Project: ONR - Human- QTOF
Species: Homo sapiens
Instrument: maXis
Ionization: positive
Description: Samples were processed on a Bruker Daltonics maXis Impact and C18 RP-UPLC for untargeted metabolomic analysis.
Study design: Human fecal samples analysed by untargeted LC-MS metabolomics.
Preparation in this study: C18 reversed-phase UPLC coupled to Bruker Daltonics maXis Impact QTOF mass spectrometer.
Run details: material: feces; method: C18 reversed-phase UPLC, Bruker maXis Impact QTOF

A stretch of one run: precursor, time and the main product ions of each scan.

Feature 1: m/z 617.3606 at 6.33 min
125.096 0.16, 167.106 0.10,
171.103 0.26, 189.112 0.20,
227.129 0.42, 245.142 0.12,
331.955 0.11, 393.973 0.16,
411.236 0.12, 413.978 0.11,
415.236 0.10, 415.974 0.10,
429.252 0.13, 455.994 0.17,
475.997 0.17, 477.992 0.33,
540.009 0.96, 558.021 0.29,
599.350 0.10, 614.322 0.12,
615.351 0.53, 617.367 1.00

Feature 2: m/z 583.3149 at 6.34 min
123.081 0.07, 125.096 0.12,
137.098 0.07, 151.113 0.05,
155.107 0.08, 163.111 0.06,
165.091 0.05, 171.102 0.09,
189.113 0.06, 191.108 0.06,
209.118 0.05, 211.098 0.06,
227.128 0.17, 245.140 0.07,
363.220 0.06, 393.188 0.07,
423.206 0.08, 437.250 0.05,
563.362 0.06, 580.354 0.32,
581.308 0.74, 583.314 1.00

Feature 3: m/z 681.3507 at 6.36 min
125.098 0.02, 153.093 0.01,
171.105 0.01, 177.055 0.04,
184.074 0.03, 211.094 0.04,
227.129 0.06, 245.142 0.01,
267.122 0.12, 268.122 0.02,
397.220 0.01, 437.217 0.10,
438.222 0.02, 453.183 0.02,
493.244 0.17, 494.248 0.06,
495.253 0.02, 641.293 0.02,
647.302 0.02, 678.395 0.03,
679.400 0.10, 681.350 1.00

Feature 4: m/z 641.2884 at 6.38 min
125.097 0.06, 153.092 0.04,
171.101 0.09, 209.118 0.04,
227.060 0.10, 227.129 0.86,
228.132 0.13, 245.071 0.19,
245.138 0.04, 263.081 0.20,
283.087 0.06, 301.098 0.11,
397.155 0.07, 415.167 0.14,
453.182 0.93, 454.185 0.22,
455.187 0.05, 471.193 0.33,
472.197 0.10, 638.375 0.08,
639.341 0.21, 641.289 1.00

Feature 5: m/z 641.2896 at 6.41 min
125.097 0.11, 153.092 0.08,
163.111 0.08, 171.102 0.10,
209.119 0.08, 227.059 0.15,
227.128 1.00, 228.132 0.11,
245.071 0.18, 263.082 0.17,
283.090 0.07, 301.098 0.10,
397.154 0.10, 397.224 0.10,
415.168 0.13, 453.183 0.90,
453.247 0.07, 454.185 0.26,
471.195 0.31, 638.369 0.19,
639.341 0.45, 641.289 0.94

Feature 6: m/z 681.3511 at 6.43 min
123.045 0.01, 125.097 0.02,
171.102 0.02, 184.074 0.01,
211.096 0.03, 227.129 0.06,
249.149 0.01, 267.121 0.08,
268.124 0.01, 283.156 0.01,
305.137 0.02, 365.230 0.01,
437.216 0.09, 438.221 0.02,
491.232 0.02, 493.243 0.16,
494.249 0.04, 495.248 0.01,
678.396 0.04, 679.348 0.12,
679.399 0.09, 681.351 1.00

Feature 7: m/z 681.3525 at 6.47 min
109.066 0.05, 123.041 0.04,
125.098 0.05, 153.093 0.05,
171.103 0.06, 175.110 0.04,
184.074 0.07, 189.112 0.04,
191.108 0.05, 209.117 0.04,
211.095 0.04, 227.127 0.12,
249.113 0.04, 267.124 0.07,
285.135 0.04, 437.214 0.07,
521.317 0.04, 637.361 0.05,
678.393 0.20, 679.375 0.55,
679.460 1.00, 681.359 0.56

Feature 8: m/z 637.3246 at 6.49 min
123.042 0.03, 125.098 0.03,
153.093 0.03, 165.089 0.03,
167.106 0.03, 191.107 0.02,
211.097 0.05, 227.127 0.05,
239.128 0.03, 245.138 0.02,
251.130 0.03, 335.187 0.04,
393.228 0.03, 419.242 0.05,
437.214 0.07, 449.216 0.16,
450.220 0.03, 451.232 0.03,
519.295 0.02, 634.371 0.09,
635.378 0.32, 637.324 1.00

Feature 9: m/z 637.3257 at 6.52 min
125.096 0.06, 137.097 0.04,
153.091 0.04, 193.120 0.05,
211.095 0.05, 227.130 0.08,
237.112 0.04, 249.149 0.06,
251.125 0.04, 253.144 0.05,
291.156 0.04, 335.187 0.06,
377.197 0.04, 419.243 0.07,
423.202 0.05, 437.216 0.05,
449.219 0.09, 450.222 0.04,
463.234 0.08, 634.367 0.16,
635.376 0.52, 637.325 1.00

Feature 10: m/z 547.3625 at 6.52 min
125.096 0.04, 137.096 0.01,
141.092 0.02, 149.097 0.02,
153.092 0.02, 155.108 0.02,
157.088 0.02, 171.103 0.04,
189.115 0.02, 193.122 0.01,
213.113 0.02, 227.129 0.06,
245.141 0.03, 333.171 0.02,
349.202 0.02, 389.233 0.02,
431.279 0.02, 435.273 0.02,
447.275 0.02, 544.330 0.03,
545.346 0.37, 547.363 1.00

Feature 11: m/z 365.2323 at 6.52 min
95.086 0.08, 105.071 0.07,
121.065 0.09, 121.103 0.05,
123.081 0.06, 135.082 0.11,
137.095 0.05, 143.087 0.05,
151.112 0.11, 175.110 0.05,
177.089 0.05, 193.122 0.08,
207.065 0.05, 211.093 0.10,
214.048 0.05, 245.073 0.07,
249.110 0.06, 249.147 0.53,
250.148 0.06, 363.214 0.21,
363.254 0.07, 365.231 1.00

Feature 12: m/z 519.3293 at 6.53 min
125.097 0.03, 163.113 0.03,
165.090 0.03, 193.121 0.03,
195.100 0.03, 211.093 0.03,
249.148 0.03, 317.172 0.04,
333.205 0.06, 334.209 0.03,
361.201 0.02, 363.213 0.03,
403.209 0.04, 403.251 0.03,
405.221 0.03, 419.242 0.03,
431.249 0.03, 449.258 0.03,
461.258 0.03, 516.302 0.03,
517.315 0.52, 519.331 1.00

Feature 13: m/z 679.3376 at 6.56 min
123.042 0.06, 153.091 0.06,
165.089 0.06, 171.103 0.06,
211.095 0.06, 227.130 0.10,
245.140 0.06, 249.150 0.10,
337.106 1.00, 338.111 0.19,
357.281 0.06, 363.183 0.09,
363.216 0.18, 365.194 0.24,
365.232 0.47, 366.236 0.10,
367.210 0.07, 437.220 0.08,
491.224 0.08, 676.377 0.19,
677.389 0.46, 679.338 0.69

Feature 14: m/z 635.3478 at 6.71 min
125.097 0.06, 163.113 0.04,
189.112 0.04, 191.106 0.05,
227.129 0.08, 249.111 0.18,
249.147 0.04, 251.125 0.04,
307.155 0.04, 319.190 0.04,
333.168 0.04, 333.207 0.04,
337.107 0.04, 391.213 0.04,
409.224 0.09, 417.232 0.04,
447.241 0.13, 475.233 0.09,
519.297 0.05, 632.351 0.15,
633.364 0.61, 635.346 1.00

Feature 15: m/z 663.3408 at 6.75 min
95.087 0.01, 125.097 0.02,
135.119 0.01, 153.092 0.01,
155.106 0.01, 163.114 0.01,
171.103 0.02, 189.113 0.01,
209.119 0.01, 211.095 0.04,
227.129 0.06, 249.112 0.17,
250.114 0.03, 415.236 0.01,
437.218 0.10, 438.220 0.03,
475.234 0.16, 476.238 0.04,
477.239 0.01, 660.383 0.02,
661.395 0.07, 663.340 1.00

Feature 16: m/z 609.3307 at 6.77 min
125.097 0.04, 141.093 0.02,
155.109 0.02, 163.113 0.04,
171.105 0.03, 189.112 0.03,
195.098 0.04, 209.119 0.03,
211.095 0.07, 227.128 0.09,
245.141 0.02, 249.147 0.03,
409.223 0.03, 421.221 0.18,
422.234 0.04, 437.219 0.11,
438.223 0.03, 439.234 0.03,
449.254 0.03, 606.369 0.11,
607.350 0.36, 609.330 1.00

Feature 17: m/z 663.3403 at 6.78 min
125.097 0.04, 151.114 0.01,
153.092 0.02, 155.107 0.01,
163.112 0.02, 165.091 0.01,
171.103 0.03, 189.114 0.01,
211.096 0.05, 227.129 0.07,
249.111 0.21, 250.113 0.02,
337.107 0.01, 437.218 0.11,
438.217 0.02, 439.224 0.01,
475.234 0.19, 476.237 0.05,
477.241 0.02, 660.384 0.04,
661.391 0.14, 663.341 1.00

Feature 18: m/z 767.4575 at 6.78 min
125.096 0.02, 171.101 0.02,
189.111 0.01, 211.095 0.02,
227.129 0.06, 245.138 0.02,
251.126 0.01, 351.215 0.02,
353.190 0.01, 353.232 0.03,
415.233 0.02, 437.219 0.06,
438.220 0.01, 579.357 0.10,
580.358 0.05, 581.363 0.01,
749.447 0.02, 750.454 0.01,
763.438 0.01, 764.439 0.06,
765.440 0.26, 767.459 1.00

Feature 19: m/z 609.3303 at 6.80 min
109.101 0.06, 123.042 0.04,
125.097 0.04, 143.108 0.05,
171.113 0.04, 181.123 0.04,
189.116 0.07, 191.107 0.04,
193.120 0.05, 195.100 0.06,
207.102 0.04, 209.118 0.06,
211.095 0.06, 227.129 0.11,
265.145 0.04, 421.223 0.19,
437.219 0.08, 449.253 0.07,
453.254 0.04, 606.367 0.18,
607.350 0.58, 609.330 1.00

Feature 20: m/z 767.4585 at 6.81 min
125.097 0.03, 153.093 0.02,
171.103 0.02, 183.103 0.02,
211.095 0.02, 227.129 0.08,
245.142 0.02, 251.128 0.03,
351.217 0.02, 353.233 0.03,
415.236 0.02, 437.216 0.07,
438.219 0.03, 455.227 0.03,
577.349 0.02, 579.353 0.11,
580.356 0.04, 581.352 0.02,
609.329 0.02, 764.433 0.11,
765.440 0.33, 767.457 1.00

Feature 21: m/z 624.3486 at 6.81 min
209.117 0.02, 211.095 0.02,
227.130 0.02, 331.956 0.01,
393.975 0.03, 413.979 0.02,
415.975 0.01, 435.239 0.05,
436.243 0.01, 437.218 0.04,
455.990 0.02, 475.997 0.02,
477.992 0.04, 540.010 0.12,
541.014 0.01, 558.020 0.04,
621.364 0.03, 622.032 1.00,
622.370 0.01, 624.349 0.09

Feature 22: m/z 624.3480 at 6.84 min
227.129 0.01, 331.957 0.02,
393.974 0.03, 413.979 0.02,
415.975 0.02, 435.238 0.02,
437.218 0.02, 455.991 0.02,
475.995 0.02, 477.991 0.04,
540.010 0.10, 541.013 0.01,
558.021 0.03, 621.366 0.02,
622.033 1.00, 622.365 0.01,
624.347 0.04

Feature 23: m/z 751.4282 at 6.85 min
125.096 0.05, 153.095 0.04,
163.112 0.04, 171.103 0.05,
183.103 0.03, 189.116 0.04,
213.113 0.04, 227.129 0.15,
228.131 0.04, 245.140 0.06,
251.125 0.04, 275.201 0.03,
293.213 0.05, 351.219 0.04,
379.212 0.04, 415.236 0.03,
423.204 0.04, 579.351 0.04,
735.404 0.03, 748.433 0.18,
749.426 0.51, 751.428 1.00

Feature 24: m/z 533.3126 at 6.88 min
107.086 0.04, 125.098 0.09,
137.096 0.04, 151.113 0.05,
153.090 0.04, 177.092 0.05,
191.107 0.05, 193.121 0.05,
227.131 0.06, 317.175 0.26,
318.176 0.05, 319.193 0.04,
333.207 0.04, 345.203 0.04,
417.224 0.04, 417.261 0.05,
419.242 0.09, 530.301 0.06,
530.352 0.11, 531.299 0.53,
531.366 1.00, 533.314 0.84

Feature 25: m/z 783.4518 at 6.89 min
121.104 0.04, 125.098 0.07,
155.107 0.04, 171.103 0.08,
189.112 0.06, 213.114 0.06,
227.129 0.26, 245.141 0.06,
367.214 0.05, 369.228 0.08,
397.227 0.04, 415.233 0.04,
437.221 0.08, 457.244 0.04,
593.334 0.08, 595.348 0.06,
597.332 0.04, 763.435 0.05,
779.459 0.07, 780.449 0.26,
781.440 1.00, 783.454 0.95

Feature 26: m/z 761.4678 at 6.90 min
97.103 0.10, 125.097 0.16,
149.097 0.08, 151.112 0.10,
153.091 0.10, 163.113 0.08,
171.103 0.28, 189.113 0.21,
227.129 1.00, 245.140 0.29,
275.202 0.09, 293.214 0.31,
397.225 0.17, 399.236 0.08,
415.235 0.39, 416.240 0.09,
437.256 0.10, 537.344 0.16,
555.356 0.08, 569.333 0.08,
758.431 0.13, 759.436 0.50

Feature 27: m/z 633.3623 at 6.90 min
125.096 0.11, 155.107 0.07,
161.097 0.07, 163.114 0.07,
171.101 0.07, 173.133 0.07,
175.112 0.08, 191.104 0.10,
207.103 0.08, 209.120 0.07,
227.131 0.16, 235.133 0.07,
249.109 0.07, 249.150 0.08,
284.097 0.19, 317.176 0.08,
333.206 0.09, 335.185 0.07,
445.229 0.07, 630.378 0.13,
631.353 0.71, 633.362 1.00

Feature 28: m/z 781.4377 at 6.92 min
125.097 0.07, 171.102 0.07,
193.124 0.05, 209.118 0.05,
213.115 0.06, 227.128 0.28,
275.202 0.06, 351.218 0.05,
393.231 0.05, 415.239 0.06,
437.215 0.06, 453.240 0.05,
593.333 0.06, 595.326 0.07,
597.332 0.07, 761.429 0.06,
762.435 0.05, 763.435 0.07,
777.420 0.07, 778.439 0.29,
779.426 0.80, 781.439 1.00

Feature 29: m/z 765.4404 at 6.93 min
123.080 0.05, 125.097 0.06,
143.109 0.06, 171.102 0.08,
189.113 0.07, 213.114 0.05,
227.129 0.20, 245.140 0.06,
249.150 0.05, 333.201 0.05,
379.212 0.05, 391.247 0.07,
397.223 0.05, 435.227 0.05,
437.221 0.07, 437.260 0.07,
575.318 0.05, 577.335 0.08,
579.321 0.06, 762.439 0.16,
763.432 1.00, 765.439 0.97

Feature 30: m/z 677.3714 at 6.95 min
109.101 0.04, 123.042 0.05,
123.082 0.04, 125.096 0.05,
127.112 0.05, 165.090 0.05,
171.102 0.05, 193.124 0.06,
227.128 0.10, 249.112 0.12,
393.230 0.05, 451.231 0.04,
451.326 0.05, 475.237 0.05,
489.252 0.05, 515.321 0.05,
561.344 0.06, 563.357 0.05,
639.427 0.04, 674.400 0.14,
675.389 0.40, 677.372 1.00

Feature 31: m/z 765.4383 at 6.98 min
123.080 0.05, 171.102 0.07,
227.129 0.16, 228.132 0.05,
289.181 0.04, 293.213 0.04,
321.169 0.04, 335.184 0.03,
351.177 0.03, 351.216 0.04,
379.212 0.03, 435.201 0.03,
437.219 0.04, 577.331 0.06,
579.347 0.06, 593.336 0.04,
609.319 0.04, 745.427 0.04,
761.434 0.04, 762.445 0.16,
763.429 0.82, 765.442 1.00

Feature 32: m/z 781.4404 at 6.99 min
125.098 0.06, 171.104 0.07,
179.103 0.04, 209.120 0.04,
213.114 0.04, 227.130 0.21,
228.132 0.05, 275.200 0.04,
291.194 0.04, 293.216 0.04,
367.213 0.04, 397.223 0.05,
437.216 0.06, 593.335 0.06,
595.343 0.05, 597.337 0.04,
609.325 0.04, 765.443 0.04,
777.451 0.05, 778.433 0.16,
779.437 0.70, 781.443 1.00

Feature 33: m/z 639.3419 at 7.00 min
125.098 0.05, 133.102 0.03,
151.111 0.03, 155.107 0.03,
165.129 0.03, 171.102 0.04,
209.116 0.05, 211.095 0.07,
225.111 0.09, 227.127 0.09,
331.190 0.10, 333.209 0.04,
435.241 0.04, 437.220 0.09,
438.221 0.03, 449.256 0.05,
451.232 0.31, 452.235 0.06,
453.245 0.04, 636.384 0.12,
637.365 0.46, 639.341 1.00

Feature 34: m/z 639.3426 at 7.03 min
109.102 0.03, 125.097 0.04,
171.102 0.04, 184.074 0.04,
211.096 0.07, 223.132 0.04,
225.112 0.04, 227.129 0.06,
239.127 0.05, 423.201 0.06,
429.256 0.03, 437.221 0.07,
438.220 0.04, 449.255 0.11,
450.259 0.03, 451.234 0.14,
452.235 0.04, 465.254 0.05,
636.348 0.04, 636.387 0.09,
637.362 0.66, 639.340 1.00

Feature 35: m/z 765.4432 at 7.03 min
123.081 0.02, 125.096 0.03,
171.102 0.04, 189.112 0.02,
211.096 0.03, 227.129 0.10,
228.132 0.02, 333.209 0.02,
351.180 0.02, 351.215 0.02,
379.213 0.02, 421.223 0.02,
437.219 0.07, 438.219 0.03,
455.230 0.02, 575.324 0.02,
577.334 0.07, 578.341 0.04,
579.353 0.04, 762.419 0.08,
763.430 0.30, 765.442 1.00

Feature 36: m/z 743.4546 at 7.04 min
125.097 0.23, 153.091 0.11,
171.103 0.38, 189.113 0.19,
193.124 0.10, 227.129 1.00,
228.133 0.16, 245.139 0.18,
275.201 0.13, 291.196 0.13,
293.212 0.21, 397.224 0.35,
398.229 0.11, 399.239 0.21,
415.239 0.38, 416.237 0.12,
537.344 0.15, 553.339 0.09,
569.334 0.14, 740.408 0.22,
740.459 0.24, 741.434 0.30

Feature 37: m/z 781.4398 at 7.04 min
133.102 0.04, 153.095 0.04,
171.103 0.09, 183.102 0.04,
191.106 0.04, 193.120 0.04,
227.130 0.25, 275.200 0.04,
397.221 0.05, 437.217 0.09,
453.245 0.06, 591.317 0.04,
593.328 0.07, 595.346 0.05,
609.336 0.04, 623.351 0.06,
625.322 0.06, 763.418 0.05,
777.430 0.06, 778.444 0.19,
779.427 0.64, 781.440 1.00

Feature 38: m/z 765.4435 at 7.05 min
125.097 0.05, 151.114 0.02,
153.092 0.02, 167.108 0.02,
171.103 0.04, 189.112 0.02,
209.120 0.02, 211.096 0.04,
227.129 0.08, 228.133 0.02,
245.138 0.03, 293.213 0.02,
351.181 0.02, 351.217 0.05,
437.216 0.09, 577.337 0.09,
578.333 0.02, 579.354 0.04,
761.448 0.02, 762.449 0.08,
763.426 0.31, 765.443 1.00

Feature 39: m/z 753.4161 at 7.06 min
125.097 0.04, 153.092 0.03,
157.089 0.03, 171.103 0.06,
189.113 0.03, 209.117 0.03,
213.115 0.03, 227.130 0.10,
291.194 0.03, 353.197 0.05,
415.236 0.03, 423.207 0.03,
437.216 0.03, 563.322 0.03,
565.300 0.07, 566.312 0.03,
579.319 0.04, 733.411 0.03,
749.450 0.03, 750.448 0.12,
751.432 0.45, 753.413 1.00

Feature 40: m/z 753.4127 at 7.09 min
125.097 0.13, 155.109 0.06,
171.102 0.06, 189.114 0.05,
209.119 0.06, 213.113 0.07,
227.129 0.22, 239.129 0.06,
245.139 0.07, 353.196 0.06,
367.212 0.05, 397.224 0.05,
423.203 0.06, 437.218 0.05,
563.326 0.05, 565.299 0.09,
579.323 0.05, 593.332 0.05,
749.438 0.05, 750.437 0.27,
751.421 0.75, 753.417 1.00

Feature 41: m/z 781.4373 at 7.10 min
125.096 0.08, 171.103 0.11,
191.107 0.05, 227.128 0.25,
245.140 0.06, 291.194 0.04,
293.213 0.04, 351.219 0.04,
367.209 0.05, 415.239 0.05,
437.218 0.06, 453.183 0.05,
577.338 0.04, 593.333 0.10,
595.319 0.04, 761.422 0.06,
763.435 0.04, 777.444 0.07,
777.508 0.05, 778.439 0.24,
779.440 0.77, 781.437 1.00

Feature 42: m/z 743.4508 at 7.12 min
125.097 0.25, 153.092 0.15,
171.102 0.28, 189.114 0.27,
213.114 0.10, 227.129 1.00,
228.132 0.12, 245.140 0.29,
275.203 0.11, 277.217 0.14,
291.198 0.15, 397.225 0.32,
398.228 0.10, 399.240 0.17,
415.239 0.40, 416.238 0.10,
521.347 0.09, 537.344 0.08,
555.323 0.10, 740.425 0.25,
741.427 0.43, 743.441 0.47

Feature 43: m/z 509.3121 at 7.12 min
107.086 0.11, 109.066 0.07,
109.103 0.09, 119.087 0.08,
123.083 0.08, 125.096 0.12,
127.114 0.09, 133.103 0.08,
153.092 0.10, 155.107 0.08,
159.118 0.07, 161.095 0.08,
193.124 0.08, 265.179 0.14,
267.122 0.08, 363.215 0.07,
391.212 0.09, 506.278 0.09,
506.319 0.17, 507.295 0.69,
507.328 0.60, 509.316 1.00

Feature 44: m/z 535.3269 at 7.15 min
125.096 0.09, 147.116 0.07,
153.092 0.06, 179.107 0.07,
191.109 0.06, 193.121 0.08,
217.144 0.07, 227.134 0.09,
245.143 0.12, 249.147 0.12,
333.207 0.07, 335.188 0.06,
347.219 0.34, 348.224 0.08,
417.228 0.07, 417.265 0.09,
419.244 0.10, 532.297 0.06,
532.373 0.44, 533.313 0.94,
533.352 1.00, 535.329 0.85

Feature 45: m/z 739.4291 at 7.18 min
125.097 0.08, 171.103 0.10,
183.102 0.05, 189.112 0.06,
193.123 0.06, 227.130 0.28,
245.141 0.08, 275.205 0.05,
289.180 0.05, 291.196 0.06,
353.197 0.06, 365.139 0.05,
395.242 0.04, 397.224 0.05,
415.239 0.08, 535.328 0.04,
549.305 0.06, 551.327 0.06,
553.335 0.05, 736.432 0.24,
737.421 0.69, 739.429 1.00

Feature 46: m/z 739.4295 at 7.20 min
125.097 0.07, 153.092 0.05,
171.103 0.16, 184.073 0.07,
189.114 0.09, 211.094 0.06,
227.129 0.38, 245.141 0.10,
273.185 0.05, 291.198 0.07,
353.201 0.05, 391.210 0.06,
397.225 0.09, 415.236 0.15,
437.217 0.07, 551.323 0.10,
579.321 0.06, 595.310 0.09,
625.322 0.08, 736.438 0.26,
737.421 0.87, 739.428 1.00

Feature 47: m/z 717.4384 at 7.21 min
123.081 0.14, 125.097 0.29,
153.092 0.10, 155.107 0.12,
157.088 0.11, 167.109 0.10,
171.103 0.50, 189.113 0.36,
213.113 0.22, 227.129 1.00,
228.134 0.13, 245.139 0.15,
369.228 0.13, 387.243 0.20,
397.225 0.23, 399.243 0.09,
401.219 0.10, 415.238 0.25,
529.316 0.11, 555.325 0.14,
714.441 0.37, 715.440 0.68

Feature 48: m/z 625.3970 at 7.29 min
289.945 0.01, 331.955 0.02,
351.964 0.01, 393.975 0.03,
413.980 0.02, 415.977 0.02,
455.991 0.02, 457.987 0.01,
475.998 0.04, 477.994 0.05,
478.996 0.01, 540.010 0.12,
541.014 0.02, 558.020 0.05,
622.033 1.00, 622.372 0.01,
623.036 0.25, 623.351 0.03,
625.396 0.11

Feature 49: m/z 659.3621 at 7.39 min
107.086 0.02, 121.103 0.02,
125.096 0.02, 137.134 0.02,
151.113 0.02, 153.091 0.02,
171.104 0.02, 223.135 0.02,
227.129 0.04, 243.099 0.02,
317.173 0.02, 317.212 0.07,
319.228 0.09, 365.138 1.00,
366.142 0.20, 367.150 0.02,
451.322 0.02, 545.355 0.02,
639.383 0.02, 656.350 0.02,
656.402 0.02, 657.401 0.08

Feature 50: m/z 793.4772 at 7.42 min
89.062 0.02, 133.087 0.03,
165.093 0.01, 209.119 0.02,
227.129 0.04, 231.139 0.01,
245.139 0.01, 247.208 0.01,
275.202 0.01, 365.139 0.08,
366.144 0.02, 447.268 0.01,
449.290 0.06, 450.290 0.02,
451.268 0.02, 451.302 0.04,
455.232 0.02, 789.437 0.02,
789.496 0.01, 790.453 0.05,
791.452 0.16, 793.480 1.00

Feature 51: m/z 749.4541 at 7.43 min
89.061 0.01, 125.097 0.02,
133.086 0.02, 165.091 0.01,
171.102 0.02, 211.093 0.01,
227.129 0.04, 245.142 0.01,
247.209 0.02, 291.234 0.01,
337.200 0.01, 365.139 0.02,
407.208 0.01, 415.234 0.02,
437.220 0.04, 563.324 0.02,
565.306 0.01, 593.332 0.01,
625.325 0.07, 746.441 0.04,
747.437 0.11, 749.453 1.00

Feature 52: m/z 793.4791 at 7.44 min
125.098 0.01, 133.087 0.01,
151.074 0.01, 155.107 0.01,
171.103 0.02, 177.115 0.01,
189.113 0.01, 209.118 0.01,
223.138 0.01, 227.130 0.03,
247.205 0.01, 293.213 0.01,
333.210 0.01, 365.145 0.03,
435.240 0.01, 449.262 0.01,
449.291 0.01, 603.319 0.01,
789.476 0.01, 790.467 0.05,
791.464 0.16, 793.480 1.00

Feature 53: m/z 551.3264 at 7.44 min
95.087 0.03, 123.080 0.04,
125.097 0.09, 135.082 0.04,
137.097 0.03, 165.092 0.04,
171.101 0.04, 189.112 0.04,
192.140 0.04, 193.123 0.13,
207.138 0.04, 209.080 0.15,
227.129 0.05, 245.141 0.04,
263.202 0.03, 290.214 0.04,
291.197 0.10, 391.217 0.06,
407.208 0.06, 548.368 0.43,
549.342 0.54, 551.326 1.00

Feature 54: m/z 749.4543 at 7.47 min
125.098 0.02, 133.087 0.03,
144.078 0.01, 149.097 0.01,
153.091 0.01, 165.093 0.02,
171.102 0.03, 177.114 0.01,
189.114 0.02, 213.112 0.02,
227.130 0.07, 228.133 0.02,
229.142 0.01, 245.141 0.02,
291.231 0.01, 437.221 0.02,
561.307 0.01, 625.325 0.01,
731.402 0.02, 746.449 0.05,
747.433 0.17, 749.453 1.00

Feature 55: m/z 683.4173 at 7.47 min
89.061 0.01, 102.067 0.01,
124.081 0.01, 125.097 0.01,
133.087 0.01, 149.097 0.01,
153.092 0.01, 155.108 0.01,
163.112 0.01, 165.091 0.01,
171.102 0.01, 177.116 0.01,
191.108 0.01, 227.129 0.03,
245.141 0.01, 247.206 0.01,
291.233 0.01, 451.237 0.01,
640.360 0.01, 680.413 0.04,
681.426 0.08, 683.414 1.00

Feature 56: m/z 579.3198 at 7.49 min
123.081 0.02, 125.097 0.02,
127.111 0.02, 153.093 0.02,
155.106 0.02, 171.102 0.02,
209.080 0.21, 211.095 0.03,
227.128 0.03, 249.111 0.01,
353.194 0.01, 369.229 0.03,
371.244 0.03, 391.212 0.11,
392.217 0.03, 393.227 0.09,
394.235 0.02, 435.201 0.10,
436.208 0.02, 576.331 0.11,
577.338 0.28, 579.320 1.00

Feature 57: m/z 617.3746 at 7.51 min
89.061 0.01, 125.097 0.01,
133.088 0.01, 227.129 0.06,
245.138 0.02, 269.938 0.01,
317.170 0.01, 331.957 0.02,
351.964 0.02, 371.247 0.02,
393.973 0.03, 413.979 0.02,
415.973 0.02, 427.268 0.01,
455.991 0.04, 475.998 0.04,
477.993 0.09, 540.009 0.23,
558.022 0.07, 614.367 0.02,
615.359 0.09, 617.373 1.00

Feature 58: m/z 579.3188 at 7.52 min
125.097 0.03, 139.112 0.01,
165.090 0.01, 171.104 0.01,
189.114 0.01, 209.080 0.10,
211.094 0.03, 227.130 0.02,
265.146 0.01, 353.195 0.02,
354.202 0.01, 369.231 0.03,
371.243 0.01, 391.214 0.12,
392.218 0.02, 393.226 0.06,
394.230 0.01, 435.205 0.03,
576.327 0.09, 576.384 0.07,
577.340 0.19, 579.319 1.00

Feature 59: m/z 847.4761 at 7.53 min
109.101 0.01, 149.097 0.01,
161.098 0.02, 167.108 0.02,
171.103 0.02, 183.105 0.02,
223.131 0.01, 227.129 0.05,
245.138 0.01, 389.192 0.01,
415.240 0.02, 417.264 0.01,
447.272 0.01, 591.233 0.06,
659.362 0.02, 660.368 0.02,
661.368 0.01, 675.405 0.01,
843.455 0.02, 844.505 0.06,
845.502 0.15, 847.474 1.00

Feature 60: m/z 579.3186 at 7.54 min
125.097 0.07, 127.113 0.04,
171.103 0.07, 189.114 0.05,
209.081 0.03, 211.095 0.19,
227.129 0.09, 228.130 0.02,
249.111 0.03, 353.196 0.04,
371.246 0.11, 372.250 0.03,
391.213 0.12, 392.217 0.03,
393.228 0.41, 394.230 0.09,
437.217 0.08, 438.217 0.02,
576.327 0.10, 576.371 0.04,
577.341 0.17, 579.319 1.00
